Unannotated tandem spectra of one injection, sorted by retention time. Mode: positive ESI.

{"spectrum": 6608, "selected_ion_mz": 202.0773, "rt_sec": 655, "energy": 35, "mass": [58.065,72.080,102.091,107.914,114.066,114.102,126.868,143.118,184.128,202.077], "relInt": [35,125,38,34,69,82,38,53,33,999]}

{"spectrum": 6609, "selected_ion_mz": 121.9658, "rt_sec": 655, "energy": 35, "mass": [94.065,120.138], "relInt": [999,560]}

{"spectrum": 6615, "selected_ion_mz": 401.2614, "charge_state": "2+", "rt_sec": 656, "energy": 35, "mass": [89.059,133.085,173.456,173.465,191.880,238.795,434.645,444.866,450.265,769.844], "relInt": [294,318,504,999,296,312,323,308,304,350]}

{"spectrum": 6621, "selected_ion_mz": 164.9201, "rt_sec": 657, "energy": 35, "mass": [51.741,53.005,58.587,59.225,80.643,93.411,99.227,110.869,115.899,141.766], "relInt": [805,969,791,779,821,999,895,828,810,898]}

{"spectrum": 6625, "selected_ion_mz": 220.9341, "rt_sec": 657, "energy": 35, "mass": [58.528,60.962,75.193,76.169,90.976,150.222,173.458,199.552,202.367,205.635], "relInt": [194,177,176,185,999,171,411,165,183,166]}

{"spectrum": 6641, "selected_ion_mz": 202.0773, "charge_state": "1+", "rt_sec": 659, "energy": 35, "mass": [54.190,75.731,78.522,82.539,119.442,128.013,141.365,173.460,194.733,202.077], "relInt": [30,31,36,32,31,31,35,136,32,999]}

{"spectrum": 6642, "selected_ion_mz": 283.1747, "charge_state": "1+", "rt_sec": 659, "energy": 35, "mass": [70.065,94.104,101.088,165.083,178.086,188.228,211.154,267.193,268.176], "relInt": [999,235,190,209,183,197,361,217,244]}

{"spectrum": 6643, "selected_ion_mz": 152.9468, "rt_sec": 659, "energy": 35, "mass": [55.455,81.719,84.166,94.230,98.669,121.112,130.734,134.367], "relInt": [927,993,999,830,995,943,944,957]}

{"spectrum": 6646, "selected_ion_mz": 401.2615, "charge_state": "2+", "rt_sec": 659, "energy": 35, "mass": [89.059,129.801,173.457,182.572,270.023,325.983,339.690,460.861,493.205,724.640], "relInt": [502,443,999,545,467,622,612,528,509,558]}

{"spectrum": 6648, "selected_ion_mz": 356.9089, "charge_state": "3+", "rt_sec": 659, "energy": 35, "mass": [173.458,173.465,220.934,227.264,255.691,288.920,296.294,496.966,943.651,1067.031], "relInt": [314,356,999,181,174,519,448,241,200,216]}

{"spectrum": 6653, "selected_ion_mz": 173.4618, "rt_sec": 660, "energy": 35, "mass": [50.285,52.662,54.392,84.840,86.720,173.465], "relInt": [468,513,473,499,521,999]}

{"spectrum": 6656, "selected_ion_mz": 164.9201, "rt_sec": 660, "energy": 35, "mass": [55.058,90.069,110.900,119.094], "relInt": [985,865,999,953]}

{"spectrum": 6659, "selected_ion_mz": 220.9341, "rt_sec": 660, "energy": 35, "mass": [61.041,90.976,93.944,98.028,134.125,163.082], "relInt": [182,999,194,174,184,198]}

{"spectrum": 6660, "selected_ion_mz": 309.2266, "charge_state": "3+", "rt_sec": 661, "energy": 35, "mass": [126.665,141.236,154.276,173.463,178.482,195.291,207.824,251.327,537.293,553.303], "relInt": [407,471,448,999,463,504,425,554,564,511]}

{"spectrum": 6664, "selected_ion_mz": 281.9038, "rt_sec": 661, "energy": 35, "mass": [90.976,130.131,134.096], "relInt": [999,526,515]}

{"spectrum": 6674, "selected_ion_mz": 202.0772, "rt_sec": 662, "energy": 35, "mass": [100.115,109.009,162.866,202.077], "relInt": [36,38,35,999]}

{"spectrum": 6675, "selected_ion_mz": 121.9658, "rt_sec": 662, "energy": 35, "mass": [54.942,55.687,58.658,84.771,90.733,95.807,100.323,104.616], "relInt": [751,704,809,766,999,769,750,841]}

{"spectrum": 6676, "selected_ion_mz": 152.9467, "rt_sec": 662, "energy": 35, "mass": [62.085,70.985,95.915,107.920,108.044], "relInt": [999,822,934,819,984]}

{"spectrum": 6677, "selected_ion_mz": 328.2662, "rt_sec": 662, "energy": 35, "mass": [75.026,93.036,98.984,99.922,117.073,174.991,236.000,293.792], "relInt": [185,496,999,181,312,188,165,223]}

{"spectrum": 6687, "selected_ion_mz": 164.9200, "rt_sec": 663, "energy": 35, "mass": [51.652,53.477,54.095,58.562,62.716,96.710,110.015,132.916,143.550,161.903], "relInt": [831,903,814,872,809,999,857,797,836,784]}

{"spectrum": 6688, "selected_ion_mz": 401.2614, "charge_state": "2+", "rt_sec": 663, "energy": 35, "mass": [89.059,125.803,133.085,145.743,151.281,173.457,173.465,221.816,241.515,769.268], "relInt": [450,421,824,443,415,999,974,493,523,541]}

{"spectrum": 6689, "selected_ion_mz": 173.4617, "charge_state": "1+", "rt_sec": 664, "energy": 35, "mass": [55.805,94.394,114.780,147.340,147.350,147.360,147.370,147.379,147.388,173.464], "relInt": [458,458,533,508,653,999,550,639,453,856]}

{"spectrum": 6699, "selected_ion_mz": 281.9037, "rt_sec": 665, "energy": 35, "mass": [62.089,91.065,95.959,101.894,108.981,153.009,198.107], "relInt": [999,750,816,950,883,904,821]}

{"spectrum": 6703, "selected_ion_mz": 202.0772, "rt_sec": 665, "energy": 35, "mass": [83.361,89.296,103.526,173.456,173.465,202.077], "relInt": [31,37,32,76,75,999]}

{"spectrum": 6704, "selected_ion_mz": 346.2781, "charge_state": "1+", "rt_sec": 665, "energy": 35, "mass": [66.982,75.026,90.976,93.036,117.072,164.986,292.168,304.229,313.803,317.126], "relInt": [185,736,288,660,630,220,209,999,249,201]}

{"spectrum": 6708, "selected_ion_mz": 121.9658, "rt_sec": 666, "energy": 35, "mass": [50.950,77.949,80.049,90.111,94.064], "relInt": [863,982,925,741,999]}

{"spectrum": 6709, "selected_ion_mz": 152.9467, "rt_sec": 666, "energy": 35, "mass": [58.891,106.063,106.097,108.044], "relInt": [770,686,687,999]}

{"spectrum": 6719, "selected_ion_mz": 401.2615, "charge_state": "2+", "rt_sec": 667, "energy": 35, "mass": [89.059,173.454,173.464,177.112,317.991,392.770,395.024,423.957,591.949,615.990], "relInt": [293,284,999,221,220,218,223,235,209,218]}

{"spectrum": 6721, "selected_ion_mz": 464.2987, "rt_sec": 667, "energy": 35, "mass": [89.059,119.884,182.991,226.098,226.178,244.966,332.944,349.288,354.370,413.379], "relInt": [999,354,411,417,401,363,359,353,424,406]}

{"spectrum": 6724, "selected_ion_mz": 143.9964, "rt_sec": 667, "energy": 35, "mass": [52.338,58.676,63.336,63.565,71.620,93.463,99.638,137.138,137.550], "relInt": [933,950,838,967,854,889,839,921,999]}

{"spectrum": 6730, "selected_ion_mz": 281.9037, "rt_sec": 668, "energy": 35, "mass": [60.046,87.044,90.006,90.976,193.860], "relInt": [431,402,379,999,464]}

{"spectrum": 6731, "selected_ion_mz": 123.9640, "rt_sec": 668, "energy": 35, "mass": [69.879,83.080,112.039], "relInt": [849,973,999]}

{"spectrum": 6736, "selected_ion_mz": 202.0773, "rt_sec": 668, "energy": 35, "mass": [55.561,58.175,65.393,124.278,146.587,173.463,177.675,200.438,202.077], "relInt": [29,30,34,29,30,181,32,30,999]}

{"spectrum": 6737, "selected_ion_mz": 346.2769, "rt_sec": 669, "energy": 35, "mass": [75.026,91.874,93.036,102.061,117.073,162.067,194.191,283.776,304.229], "relInt": [585,173,999,172,372,181,196,179,787]}

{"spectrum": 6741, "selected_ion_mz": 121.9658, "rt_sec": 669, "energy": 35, "mass": [71.940,77.993,93.057,93.971], "relInt": [582,528,999,683]}

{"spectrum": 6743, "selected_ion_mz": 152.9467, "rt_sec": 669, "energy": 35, "mass": [70.430,71.988,86.353,105.974,123.372,131.531], "relInt": [916,999,859,970,887,859]}

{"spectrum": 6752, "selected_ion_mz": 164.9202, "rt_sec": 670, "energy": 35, "mass": [68.032,77.837,91.303,103.449,114.756,164.919], "relInt": [888,910,882,929,832,999]}

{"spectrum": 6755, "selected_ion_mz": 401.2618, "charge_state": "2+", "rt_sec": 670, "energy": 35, "mass": [133.085,147.346,147.356,147.366,173.457,173.464,341.152,401.262,538.580,772.842], "relInt": [791,725,803,824,668,678,558,999,542,551]}

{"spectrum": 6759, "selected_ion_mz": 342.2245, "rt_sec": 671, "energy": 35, "mass": [70.065,77.059,87.044,93.114,129.103,169.027,201.180,337.997,342.225], "relInt": [900,519,673,606,562,517,659,581,999]}

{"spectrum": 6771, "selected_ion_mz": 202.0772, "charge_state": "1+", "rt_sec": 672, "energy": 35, "mass": [96.928,114.035,146.906,157.169,159.161,202.077], "relInt": [35,30,35,32,29,999]}

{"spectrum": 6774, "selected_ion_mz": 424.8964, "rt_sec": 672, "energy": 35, "mass": [89.059,90.976,129.084,178.069,220.934,288.922], "relInt": [341,999,299,240,605,283]}

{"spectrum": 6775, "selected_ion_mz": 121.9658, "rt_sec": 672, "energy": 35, "mass": [90.967,94.065,94.116], "relInt": [857,999,940]}

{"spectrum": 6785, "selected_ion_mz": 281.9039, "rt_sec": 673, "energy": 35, "mass": [56.002,61.053,90.976,124.051,205.881,232.850], "relInt": [390,544,999,416,449,492]}

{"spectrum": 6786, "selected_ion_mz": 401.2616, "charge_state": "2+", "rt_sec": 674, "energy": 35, "mass": [89.059,173.460,196.492,198.184,228.098,295.049,359.472,525.661,546.556,774.656], "relInt": [959,999,492,566,542,490,557,614,681,595]}

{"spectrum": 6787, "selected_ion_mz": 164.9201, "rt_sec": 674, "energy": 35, "mass": [62.672,67.781,72.229,140.944], "relInt": [940,949,869,999]}

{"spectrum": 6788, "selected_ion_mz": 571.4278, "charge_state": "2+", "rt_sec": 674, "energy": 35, "mass": [133.085,147.346,147.356,147.364,147.373,173.461,289.758,377.730,391.066,783.297], "relInt": [999,543,759,608,694,841,559,544,521,525]}

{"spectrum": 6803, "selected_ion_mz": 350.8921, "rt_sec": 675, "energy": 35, "mass": [60.257,63.306,104.871,111.156,130.794,151.738,173.457,173.466,202.069], "relInt": [412,468,441,366,452,438,999,789,474]}

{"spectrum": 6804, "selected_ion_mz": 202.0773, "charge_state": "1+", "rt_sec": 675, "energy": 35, "mass": [55.538,78.167,81.606,84.572,87.962,112.091,113.708,128.555,173.464,202.077], "relInt": [35,34,43,34,33,34,37,41,188,999]}

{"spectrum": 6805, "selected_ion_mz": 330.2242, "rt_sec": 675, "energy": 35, "mass": [98.984,121.106,129.102,167.215,241.746,269.848,284.252,330.224], "relInt": [999,417,541,391,424,410,434,662]}

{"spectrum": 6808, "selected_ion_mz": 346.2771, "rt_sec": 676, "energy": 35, "mass": [61.081,64.985,75.026,93.036,97.917,117.073,132.103,193.034,220.975,304.229], "relInt": [202,251,699,823,208,399,210,207,226,999]}

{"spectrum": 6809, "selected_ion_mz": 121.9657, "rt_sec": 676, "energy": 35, "mass": [61.955,94.874,110.874], "relInt": [636,635,999]}

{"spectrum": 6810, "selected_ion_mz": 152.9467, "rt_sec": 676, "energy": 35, "mass": [72.016,96.870,115.020,126.055,130.017,130.155,136.041], "relInt": [952,738,760,999,861,817,889]}

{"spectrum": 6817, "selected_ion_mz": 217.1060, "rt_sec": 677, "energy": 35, "mass": [80.948,112.060,188.922,217.104], "relInt": [999,288,311,810]}

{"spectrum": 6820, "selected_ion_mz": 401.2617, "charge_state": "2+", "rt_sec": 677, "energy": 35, "mass": [89.059,133.085,173.457,173.466,206.118,221.120,269.722,351.477,530.524,533.428], "relInt": [287,342,999,480,236,252,266,253,266,251]}

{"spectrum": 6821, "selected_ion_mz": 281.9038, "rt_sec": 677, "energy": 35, "mass": [56.011,90.976,106.042,207.140,246.214,269.846], "relInt": [498,999,591,521,500,569]}

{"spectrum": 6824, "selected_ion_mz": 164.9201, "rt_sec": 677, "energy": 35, "mass": [89.059,103.902,107.872,137.027,164.920], "relInt": [655,741,681,879,999]}

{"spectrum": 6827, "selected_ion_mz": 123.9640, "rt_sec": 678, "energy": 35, "mass": [57.011,82.010,88.103], "relInt": [961,999,941]}

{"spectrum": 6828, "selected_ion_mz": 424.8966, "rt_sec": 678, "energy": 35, "mass": [89.059,90.976,102.127,109.936,209.755,216.960,220.934,288.922,352.735], "relInt": [365,999,388,292,306,365,885,766,383]}

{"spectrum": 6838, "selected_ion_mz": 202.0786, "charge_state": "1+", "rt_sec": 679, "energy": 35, "mass": [90.986,91.091,102.091,155.824,202.077], "relInt": [34,31,46,29,999]}

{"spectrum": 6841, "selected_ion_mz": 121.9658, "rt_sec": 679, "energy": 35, "mass": [56.919,92.057,93.057,94.065], "relInt": [538,649,811,999]}

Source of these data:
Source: Homo sapiens
MS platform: Obitrap ID-X Tribrid
Sample: method: HILIC, positive ESI, metabolomics; time: 2-10 days (fresh, pre-placement); material: tibial bone; decomposition stage: Fresh; clinical group: deceased body donor
Project: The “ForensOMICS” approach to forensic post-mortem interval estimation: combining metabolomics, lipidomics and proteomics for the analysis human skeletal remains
